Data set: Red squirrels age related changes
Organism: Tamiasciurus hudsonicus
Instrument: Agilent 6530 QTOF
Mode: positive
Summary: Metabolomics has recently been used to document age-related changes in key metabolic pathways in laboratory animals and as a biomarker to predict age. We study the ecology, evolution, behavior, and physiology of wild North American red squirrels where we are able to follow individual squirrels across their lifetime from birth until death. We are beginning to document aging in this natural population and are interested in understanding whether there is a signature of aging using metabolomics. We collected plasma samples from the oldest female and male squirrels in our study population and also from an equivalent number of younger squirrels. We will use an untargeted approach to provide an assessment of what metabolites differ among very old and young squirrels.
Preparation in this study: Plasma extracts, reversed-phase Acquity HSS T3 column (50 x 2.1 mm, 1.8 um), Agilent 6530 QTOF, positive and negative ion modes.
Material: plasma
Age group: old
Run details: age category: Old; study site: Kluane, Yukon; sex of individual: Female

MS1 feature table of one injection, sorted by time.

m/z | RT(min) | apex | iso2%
870.544 | 22.11 | 1.9e4 | -
307.228 | 22.11 | 1.6e4 | -
848.560 | 22.11 | 1.4e4 | 53
872.557 | 22.11 | 1.2e4 | -
684.409 | 22.11 | 1.1e4 | -
451.360 | 22.11 | 1.1e4 | -
762.441 | 22.11 | 7.1e3 | 92
696.408 | 22.11 | 6.3e3 | 49
674.401 | 22.11 | 6.1e3 | -
538.346 | 22.11 | 5.4e3 | -
285.242 | 22.11 | 5.3e3 | -
792.445 | 22.11 | 4.6e3 | -
712.406 | 22.11 | 3.4e3 | -
512.415 | 22.12 | 1.6e4 | -
983.642 | 22.12 | 8.7e3 | 28
495.386 | 22.12 | 6.2e3 | -
428.771 | 22.12 | 3.7e3 | -
288.633 | 22.13 | 1.9e4 | -
287.633 | 22.13 | 1.0e4 | -
287.133 | 22.13 | 4.3e3 | -
104.107 | 22.13 | 3.4e3 | -
807.963 | 22.13 | 1.2e4 | -
801.984 | 22.13 | 1.1e4 | -
547.799 | 22.13 | 5.8e3 | -
806.963 | 22.13 | 5.7e3 | -
558.297 | 22.13 | 5.5e3 | -
810.977 | 22.15 | 8.3e3 | -
289.633 | 22.15 | 7.9e3 | -
559.300 | 22.15 | 4.2e3 | -
819.964 | 22.15 | 3.7e3 | 33
997.625 | 22.16 | 1.6e4 | -
551.313 | 22.16 | 1.5e4 | -
568.337 | 22.16 | 1.5e4 | -
634.373 | 22.16 | 7.5e3 | -
560.300 | 22.16 | 6.3e3 | -
429.779 | 22.16 | 6.2e3 | -
556.442 | 22.16 | 5.9e3 | -
430.290 | 22.16 | 3.4e3 | -
291.648 | 22.17 | 8.5e3 | -
502.303 | 22.18 | 1.3e4 | -
605.423 | 22.18 | 1.0e4 | -
500.279 | 22.18 | 9.2e3 | -
786.977 | 22.18 | 8.7e3 | -
789.982 | 22.18 | 4.7e3 | -
265.251 | 22.18 | 4.3e3 | -
494.322 | 22.18 | 4.0e3 | -
795.968 | 22.18 | 3.3e3 | -
399.353 | 22.18 | 3.3e3 | -
527.313 | 22.18 | 2.0e4 | -
399.219 | 22.18 | 1.7e4 | -
377.238 | 22.18 | 1.2e4 | -
774.979 | 22.18 | 6.3e3 | -
833.596 | 22.19 | 1.1e4 | -
534.349 | 22.19 | 9.2e3 | -
515.814 | 22.19 | 8.2e3 | -
778.462 | 22.19 | 7.6e3 | -
536.305 | 22.19 | 7.0e3 | -
417.792 | 22.19 | 6.9e3 | -
276.634 | 22.19 | 6.5e3 | -
654.398 | 22.19 | 5.7e3 | -
184.073 | 22.19 | 5.4e3 | -
269.245 | 22.19 | 3.9e3 | -
762.977 | 22.19 | 3.7e3 | -
275.633 | 22.19 | 3.6e3 | -
524.801 | 22.19 | 3.6e3 | -
649.446 | 22.19 | 3.5e3 | -
690.399 | 22.20 | 2.0e4 | -
417.303 | 22.20 | 7.6e3 | -
763.462 | 22.20 | 5.9e3 | -
297.147 | 22.20 | 5.6e3 | -
632.386 | 22.20 | 3.9e3 | -
240.099 | 22.20 | 3.9e3 | -
684.408 | 22.20 | 3.6e3 | -
830.548 | 22.21 | 1.4e4 | -
454.294 | 22.21 | 6.2e3 | -
635.429 | 22.21 | 4.0e3 | -
739.446 | 22.21 | 3.7e3 | -
718.429 | 22.22 | 1.6e4 | -
667.401 | 22.22 | 1.2e4 | -
530.322 | 22.22 | 1.2e4 | -
762.448 | 22.22 | 1.0e4 | -
463.303 | 22.22 | 9.8e3 | 19
441.746 | 22.22 | 9.7e3 | -
410.258 | 22.22 | 9.3e3 | -
363.250 | 22.22 | 5.9e3 | -
794.468 | 22.22 | 5.5e3 | -
682.400 | 22.22 | 5.2e3 | -
444.754 | 22.22 | 4.9e3 | -
373.234 | 22.22 | 4.6e3 | -
559.342 | 22.22 | 4.4e3 | -
870.543 | 22.23 | 1.2e4 | -
736.433 | 22.23 | 1.2e4 | -
740.418 | 22.23 | 9.1e3 | -
750.440 | 22.23 | 8.9e3 | -
708.416 | 22.23 | 7.3e3 | 91
890.548 | 22.23 | 5.7e3 | -
808.456 | 22.23 | 5.6e3 | -
371.294 | 22.23 | 5.2e3 | -
116.986 | 22.23 | 3.6e3 | -
725.440 | 22.23 | 3.3e3 | -
297.241 | 22.23 | 3.2e3 | -
720.418 | 22.23 | 1.8e4 | 86
507.330 | 22.23 | 1.5e4 | -
744.435 | 22.23 | 1.2e4 | -
760.438 | 22.23 | 1.1e4 | -
738.443 | 22.23 | 7.3e3 | -
186.981 | 22.23 | 7.1e3 | -
443.749 | 22.23 | 7.0e3 | -
688.395 | 22.23 | 7.0e3 | -
307.233 | 22.23 | 6.9e3 | -
772.447 | 22.23 | 5.5e3 | -
450.733 | 22.23 | 5.3e3 | -
782.440 | 22.23 | 4.9e3 | -
780.450 | 22.23 | 4.1e3 | -
880.516 | 22.23 | 3.8e3 | -
906.543 | 22.23 | 3.8e3 | -
353.176 | 22.23 | 3.7e3 | -
725.429 | 22.23 | 3.5e3 | -
319.227 | 22.23 | 3.3e3 | -
143.959 | 22.24 | 2.1e4 | -
551.356 | 22.24 | 1.7e4 | -
353.270 | 22.24 | 1.2e4 | -
440.737 | 22.24 | 1.1e4 | -
776.443 | 22.24 | 1.0e4 | -
872.557 | 22.24 | 9.9e3 | -
145.954 | 22.24 | 8.9e3 | -
449.736 | 22.24 | 5.6e3 | -
726.421 | 22.24 | 5.2e3 | -
437.302 | 22.24 | 5.1e3 | -
852.530 | 22.24 | 4.7e3 | 73
926.558 | 22.24 | 4.7e3 | 70
357.241 | 22.24 | 4.7e3 | -
747.439 | 22.24 | 4.5e3 | -
373.236 | 22.24 | 4.5e3 | -
908.531 | 22.24 | 4.1e3 | -
912.544 | 22.24 | 3.9e3 | -
924.531 | 22.24 | 3.8e3 | -
450.245 | 22.24 | 3.3e3 | -
84.960 | 22.25 | 1.9e4 | -
692.414 | 22.25 | 1.9e4 | -
184.985 | 22.25 | 1.8e4 | -
874.570 | 22.25 | 1.5e4 | 45
194.612 | 22.25 | 1.0e4 | -
277.216 | 22.25 | 9.3e3 | -
832.556 | 22.25 | 9.0e3 | -
141.959 | 22.25 | 8.2e3 | -
354.296 | 22.25 | 7.6e3 | -
856.559 | 22.25 | 7.4e3 | 76
99.969 | 22.25 | 6.6e3 | -
784.442 | 22.25 | 5.8e3 | -
752.437 | 22.25 | 5.7e3 | -
802.465 | 22.25 | 5.6e3 | -
818.533 | 22.25 | 5.5e3 | -
763.451 | 22.25 | 5.4e3 | -
768.446 | 22.25 | 4.6e3 | 96
820.471 | 22.25 | 4.6e3 | 75
411.174 | 22.25 | 4.3e3 | -
800.457 | 22.25 | 4.3e3 | -
654.409 | 22.25 | 3.9e3 | -
349.231 | 22.25 | 3.5e3 | -
932.524 | 22.25 | 3.3e3 | -
174.099 | 22.25 | 3.3e3 | -
700.403 | 22.25 | 3.3e3 | -
636.388 | 22.26 | 1.9e4 | -
595.382 | 22.26 | 1.8e4 | -
706.425 | 22.26 | 1.8e4 | -
680.414 | 22.26 | 1.4e4 | 34
638.399 | 22.26 | 1.2e4 | -
882.533 | 22.26 | 1.1e4 | 72
860.549 | 22.26 | 9.2e3 | 66
732.428 | 22.26 | 8.9e3 | -
896.539 | 22.26 | 8.5e3 | 84
658.373 | 22.26 | 8.0e3 | -
764.444 | 22.26 | 7.3e3 | 101
804.466 | 22.26 | 7.3e3 | -
387.251 | 22.26 | 6.7e3 | -
828.526 | 22.26 | 6.6e3 | -
140.995 | 22.26 | 6.5e3 | -
742.424 | 22.26 | 6.1e3 | -
786.451 | 22.26 | 6.0e3 | -
892.538 | 22.26 | 5.8e3 | 97
900.535 | 22.26 | 5.5e3 | 76
510.344 | 22.26 | 5.3e3 | -
590.423 | 22.26 | 5.0e3 | -
910.535 | 22.26 | 4.8e3 | -
433.760 | 22.26 | 4.6e3 | -
660.386 | 22.26 | 4.6e3 | -
485.324 | 22.26 | 4.5e3 | -
826.502 | 22.26 | 4.4e3 | -
712.415 | 22.26 | 4.1e3 | -
922.518 | 22.26 | 3.9e3 | -
675.392 | 22.26 | 3.6e3 | -
918.538 | 22.26 | 3.5e3 | 77
704.413 | 22.27 | 1.4e4 | -
748.438 | 22.27 | 1.2e4 | -
746.435 | 22.27 | 1.0e4 | -
814.550 | 22.27 | 9.9e3 | -
716.415 | 22.27 | 7.0e3 | -
344.679 | 22.27 | 7.0e3 | -
676.397 | 22.27 | 6.8e3 | -
